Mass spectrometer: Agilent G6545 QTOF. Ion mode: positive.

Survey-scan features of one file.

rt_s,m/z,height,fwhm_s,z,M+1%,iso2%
263,716.182,1.3e4,5,1,40,-
263,778.355,4.5e3,3,1,48,-
263,646.212,4.4e3,3,1,51,-
263,832.143,3.9e3,3,2,96,-
263,668.291,3.5e3,5,-,-,-
263,294.032,3.1e3,12,-,-,-
263,609.028,7.0e3,4,1,42,42
263,483.089,6.8e3,5,-,-,-
263,269.045,5.6e3,5,-,-,-
263,721.375,4.7e3,3,-,-,-
263,613.134,3.3e3,3,-,-,-
264,401.301,1.7e4,3,1,25,-
264,368.150,1.5e4,4,1,25,-
264,461.108,1.4e4,4,1,28,-
264,298.238,6.6e3,3,-,-,-
264,503.119,5.1e3,5,1,27,-
264,597.138,3.6e3,4,1,36,-
264,608.164,2.9e3,4,-,-,-
264,679.163,2.9e3,5,-,-,-
264,627.132,8.0e3,5,1,37,15
264,443.098,2.9e3,6,-,-,-
265,566.082,1.6e4,5,2,60,-
265,499.055,1.3e4,6,1,26,-
265,635.209,1.1e4,4,1,40,-
265,826.413,3.5e3,3,1,63,-
265,608.023,3.4e3,6,-,-,-
265,329.066,1.0e4,4,1,22,-
265,337.002,1.0e4,6,1,17,-
265,515.027,7.4e3,6,-,-,-
265,649.224,6.3e3,5,1,40,22
265,600.024,4.2e3,6,-,-,-
265,615.078,4.2e3,4,-,-,-
265,835.453,3.2e3,3,-,-,-
265,530.332,3.0e3,9,-,-,-
265,541.067,2.9e3,6,-,-,-
266,297.076,1.6e4,5,1,20,-
266,620.328,1.3e4,7,1,39,13
266,104.107,3.5e3,11,-,-,-
266,149.023,3.3e3,5,-,-,-
266,616.275,3.3e3,5,-,-,-
